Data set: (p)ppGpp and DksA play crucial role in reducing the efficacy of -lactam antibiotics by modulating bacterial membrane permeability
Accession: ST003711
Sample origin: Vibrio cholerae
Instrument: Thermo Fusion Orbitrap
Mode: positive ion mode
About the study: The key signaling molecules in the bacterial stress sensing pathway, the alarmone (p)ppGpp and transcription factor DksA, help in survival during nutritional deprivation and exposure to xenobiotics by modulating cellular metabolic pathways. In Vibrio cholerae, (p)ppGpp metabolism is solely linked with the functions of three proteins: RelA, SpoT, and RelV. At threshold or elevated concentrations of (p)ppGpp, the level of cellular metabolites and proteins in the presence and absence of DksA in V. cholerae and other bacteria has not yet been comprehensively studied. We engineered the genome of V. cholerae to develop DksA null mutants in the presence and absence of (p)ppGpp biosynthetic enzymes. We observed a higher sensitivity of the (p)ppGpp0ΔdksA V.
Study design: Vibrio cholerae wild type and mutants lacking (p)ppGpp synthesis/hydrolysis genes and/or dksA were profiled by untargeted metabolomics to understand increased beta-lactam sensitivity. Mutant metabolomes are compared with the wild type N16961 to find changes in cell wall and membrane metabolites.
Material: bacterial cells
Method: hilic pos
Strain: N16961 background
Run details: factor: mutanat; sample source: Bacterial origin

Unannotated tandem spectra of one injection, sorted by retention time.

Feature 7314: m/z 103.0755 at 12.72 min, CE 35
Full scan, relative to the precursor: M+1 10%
```text
86.0969[100]
70.9606[63]
56.9460[48]
56.9378[53]
```

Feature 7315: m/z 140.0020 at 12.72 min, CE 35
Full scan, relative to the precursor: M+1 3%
```text
96.1929[35]
76.5621[36]
69.0338[100]
66.7229[39]
63.3269[36]
60.1553[37]
56.9649[39]
51.7548[31]
```

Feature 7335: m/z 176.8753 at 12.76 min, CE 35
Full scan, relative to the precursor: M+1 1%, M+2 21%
```text
176.8758[100]
161.3482[18]
160.5616[17]
152.9883[20]
112.6394[16]
111.4580[17]
78.0435[16]
76.6699[19]
71.3748[18]
59.6136[17]
```

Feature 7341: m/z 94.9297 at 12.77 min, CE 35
```text
87.8381[81]
86.2607[78]
85.2292[100]
77.4924[95]
76.7090[95]
```

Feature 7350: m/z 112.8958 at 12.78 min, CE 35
```text
112.8960[100]
61.9218[71]
```

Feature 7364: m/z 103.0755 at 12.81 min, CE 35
```text
94.2837[68]
92.3123[63]
87.2604[80]
86.0968[100]
70.7362[81]
63.3014[69]
62.2332[65]
```

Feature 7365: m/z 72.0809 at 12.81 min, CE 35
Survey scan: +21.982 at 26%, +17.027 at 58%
```text
72.0812[100]
68.1324[16]
67.6849[18]
64.0913[15]
62.9325[15]
62.0970[16]
59.8137[17]
57.1856[16]
54.6112[17]
54.1366[14]
```

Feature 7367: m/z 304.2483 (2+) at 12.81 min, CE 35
```text
554.6037[5]
464.1699[5]
427.2869[5]
384.4959[5]
382.9539[5]
211.9599[6]
199.1699[20]
197.0202[6]
179.5911[6]
173.5356[18]
114.8935[6]
112.8963[16]
111.1174[100]
87.5381[5]
83.0861[5]
81.7375[6]
78.6470[5]
69.0703[67]
63.7652[5]
57.3431[5]
```

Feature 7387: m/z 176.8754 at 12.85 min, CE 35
```text
176.8760[100]
111.0794[15]
111.0746[18]
90.0542[16]
54.8911[16]
```

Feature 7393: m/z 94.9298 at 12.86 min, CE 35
```text
71.8324[92]
70.2659[90]
65.2228[100]
64.4969[91]
62.8728[83]
57.9077[90]
```

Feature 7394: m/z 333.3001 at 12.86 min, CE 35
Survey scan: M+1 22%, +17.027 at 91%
```text
279.7684[69]
176.8761[100]
71.0857[85]
62.9490[74]
59.0495[83]
```

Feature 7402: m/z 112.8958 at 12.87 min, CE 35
```text
79.0695[100]
75.0563[98]
55.0339[98]
```

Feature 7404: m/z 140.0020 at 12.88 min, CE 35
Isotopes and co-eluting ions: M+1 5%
```text
133.1631[28]
128.9586[29]
74.9841[28]
69.0338[100]
56.9579[31]
54.9525[30]
```

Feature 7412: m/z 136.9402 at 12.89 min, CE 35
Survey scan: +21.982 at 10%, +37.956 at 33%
```text
123.9332[43]
91.9278[52]
89.1231[44]
81.0702[100]
60.8924[50]
59.0224[48]
```

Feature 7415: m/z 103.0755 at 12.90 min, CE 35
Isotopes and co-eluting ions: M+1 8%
```text
86.0968[97]
65.3173[98]
61.9258[100]
59.6830[88]
```

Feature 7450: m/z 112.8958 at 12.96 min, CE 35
```text
112.8962[100]
92.4744[90]
91.1475[82]
82.8080[68]
72.5610[78]
58.0091[67]
54.6387[90]
```

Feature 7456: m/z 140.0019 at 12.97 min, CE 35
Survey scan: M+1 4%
```text
97.9542[37]
69.0338[100]
55.0076[34]
```

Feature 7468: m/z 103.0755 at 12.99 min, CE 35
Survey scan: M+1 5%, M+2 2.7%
```text
98.4539[85]
86.0967[100]
79.5516[84]
74.3078[70]
63.4887[78]
57.8045[77]
```

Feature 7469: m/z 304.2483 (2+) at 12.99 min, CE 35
```text
436.5360[5]
391.3431[5]
336.0804[5]
266.2120[5]
250.2187[5]
234.7974[5]
199.1700[19]
117.9334[4]
117.8344[4]
114.8937[6]
112.8961[12]
111.1174[100]
76.1120[5]
69.0703[55]
63.8149[5]
51.6428[4]
51.6290[5]
```

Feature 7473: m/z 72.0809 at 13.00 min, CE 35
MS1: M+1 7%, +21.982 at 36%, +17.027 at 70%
```text
72.0813[100]
67.0047[13]
63.6004[15]
63.5955[12]
63.2428[13]
62.8870[13]
62.3729[13]
55.2849[18]
53.1042[12]
```

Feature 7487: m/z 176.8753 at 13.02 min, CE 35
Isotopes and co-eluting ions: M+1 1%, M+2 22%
```text
176.8761[100]
173.5473[37]
150.8231[15]
116.1905[15]
107.7906[17]
105.1489[16]
100.4465[19]
89.5733[16]
84.3774[15]
```

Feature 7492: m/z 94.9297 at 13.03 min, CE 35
```text
82.2955[92]
79.3877[100]
67.4238[85]
61.9624[91]
```

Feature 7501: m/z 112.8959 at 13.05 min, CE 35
```text
101.7593[87]
74.9237[81]
59.4528[76]
59.4364[100]
58.0994[91]
54.4505[100]
53.2366[76]
```

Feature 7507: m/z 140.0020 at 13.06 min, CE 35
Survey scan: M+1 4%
```text
117.3007[29]
86.7515[31]
71.0240[34]
69.0338[100]
```

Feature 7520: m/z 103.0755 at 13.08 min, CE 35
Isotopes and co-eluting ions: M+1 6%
```text
86.0968[100]
73.7308[76]
```

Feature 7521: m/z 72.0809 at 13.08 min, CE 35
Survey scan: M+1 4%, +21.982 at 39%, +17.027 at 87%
```text
72.0812[100]
60.0243[14]
54.8520[11]
53.7889[12]
```

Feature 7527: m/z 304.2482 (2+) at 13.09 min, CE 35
```text
441.6519[5]
385.4333[6]
370.9096[5]
291.2376[5]
199.1701[24]
197.0014[5]
189.7967[4]
187.6370[4]
178.6290[5]
178.4834[5]
176.3673[5]
114.8933[9]
114.1945[4]
112.8961[12]
111.1174[100]
93.9942[5]
78.7610[5]
76.7155[5]
69.0703[63]
68.9317[5]
68.8347[5]
57.2829[5]
56.2013[5]
55.0545[5]
50.7118[4]
```

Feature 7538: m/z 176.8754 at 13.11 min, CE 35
```text
176.8764[100]
98.9548[18]
78.9549[21]
52.0603[20]
```

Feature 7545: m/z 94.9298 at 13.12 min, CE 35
```text
88.6299[88]
78.2683[100]
67.7609[82]
61.6991[96]
60.4418[94]
52.0768[92]
```

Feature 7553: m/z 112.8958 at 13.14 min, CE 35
```text
100.4244[95]
88.2139[100]
60.5886[84]
60.4884[79]
```

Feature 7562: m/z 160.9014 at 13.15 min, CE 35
```text
160.9021[100]
146.4968[99]
143.0580[92]
140.4546[83]
133.2810[74]
103.3245[84]
70.3759[79]
57.9262[78]
54.6172[89]
50.6257[86]
```

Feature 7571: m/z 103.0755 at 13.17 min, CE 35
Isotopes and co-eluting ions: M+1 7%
```text
91.2448[77]
86.0967[100]
73.7477[88]
66.0052[79]
62.4725[79]
58.8166[83]
51.5830[97]
50.7307[86]
```

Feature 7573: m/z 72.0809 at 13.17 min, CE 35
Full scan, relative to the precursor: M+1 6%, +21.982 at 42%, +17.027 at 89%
```text
72.0812[100]
70.4709[14]
62.9305[14]
62.6726[13]
61.5031[11]
56.2402[13]
```

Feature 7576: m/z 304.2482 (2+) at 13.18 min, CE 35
```text
494.8806[5]
491.4803[6]
288.1302[5]
240.5818[6]
199.1699[25]
139.3383[5]
121.9594[4]
121.2226[5]
117.4666[6]
114.8938[8]
114.7896[5]
112.8961[12]
111.1174[100]
94.9300[5]
82.5008[5]
75.9083[4]
74.8236[4]
69.0703[62]
62.4574[4]
53.7355[5]
```

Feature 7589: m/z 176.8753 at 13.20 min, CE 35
```text
176.8761[100]
146.7622[18]
143.9029[17]
137.2863[16]
129.6388[17]
100.5688[15]
83.7954[15]
78.2255[16]
73.3348[17]
60.2075[18]
58.6897[15]
53.4844[18]
53.2009[15]
```

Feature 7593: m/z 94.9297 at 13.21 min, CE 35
```text
85.0074[85]
75.1359[89]
74.0836[94]
71.1060[95]
65.5383[100]
```

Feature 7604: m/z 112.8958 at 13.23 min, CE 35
```text
112.8959[100]
110.4464[62]
71.1154[65]
62.3552[70]
61.2522[66]
```

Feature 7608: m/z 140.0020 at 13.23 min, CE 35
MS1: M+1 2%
```text
130.1391[28]
81.8862[28]
69.0700[28]
69.0338[100]
```

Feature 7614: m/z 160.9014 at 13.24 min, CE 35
```text
160.9018[81]
124.8429[75]
107.0410[65]
101.9529[69]
97.1017[71]
72.0812[100]
52.9842[70]
```

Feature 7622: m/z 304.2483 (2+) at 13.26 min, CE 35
```text
559.2858[5]
518.9698[5]
395.4081[5]
263.5598[5]
211.0244[4]
199.1701[22]
198.9279[4]
192.7455[5]
190.6175[5]
189.3664[5]
181.5814[5]
157.2076[5]
129.5069[5]
129.1158[5]
115.2861[5]
114.8935[6]
112.8961[13]
111.1174[100]
89.0599[6]
88.3989[5]
82.7010[5]
76.9844[5]
69.0703[71]
61.2329[5]
53.3972[5]
```

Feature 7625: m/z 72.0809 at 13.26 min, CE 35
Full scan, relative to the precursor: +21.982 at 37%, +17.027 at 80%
```text
72.0812[100]
57.1903[17]
54.2502[17]
```

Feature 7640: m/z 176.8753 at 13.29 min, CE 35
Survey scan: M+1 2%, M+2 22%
```text
176.8758[100]
173.5526[24]
133.2099[17]
112.2292[16]
103.7868[15]
80.6129[14]
80.2926[17]
75.4381[15]
63.3658[15]
61.2985[16]
60.7957[19]
55.9058[19]
52.7707[18]
51.1357[22]
```

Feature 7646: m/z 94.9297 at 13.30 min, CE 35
```text
87.9190[95]
61.9918[100]
54.9432[82]
```

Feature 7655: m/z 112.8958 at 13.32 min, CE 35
```text
112.8962[100]
98.0817[70]
86.0470[56]
68.9293[70]
59.0092[65]
```

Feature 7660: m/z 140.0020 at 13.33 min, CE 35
```text
108.0622[31]
106.9952[33]
69.0337[100]
```

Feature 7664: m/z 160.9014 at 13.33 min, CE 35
```text
160.9019[100]
155.1880[49]
130.6777[51]
110.3075[46]
107.7072[50]
91.5196[45]
90.4662[44]
82.6441[47]
80.6126[44]
73.1888[42]
63.2892[48]
61.4142[43]
55.8328[46]
51.8875[41]
```

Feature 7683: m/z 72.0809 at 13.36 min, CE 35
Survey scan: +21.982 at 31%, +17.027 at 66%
```text
72.0813[100]
58.2641[18]
55.9426[17]
54.3836[17]
```

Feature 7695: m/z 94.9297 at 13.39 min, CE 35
```text
94.9300[100]
81.9738[76]
78.5685[64]
59.7367[75]
50.4735[76]
```

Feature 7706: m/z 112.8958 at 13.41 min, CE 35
```text
106.5354[100]
68.9212[86]
62.1744[84]
62.1657[81]
61.3285[75]
60.4004[88]
55.9796[84]
```

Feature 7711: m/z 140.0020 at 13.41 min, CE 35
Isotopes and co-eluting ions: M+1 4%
```text
89.9608[31]
69.0338[100]
52.9532[33]
```

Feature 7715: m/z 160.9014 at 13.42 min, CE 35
```text
160.9022[100]
86.9458[50]
76.0734[49]
58.9468[51]
```
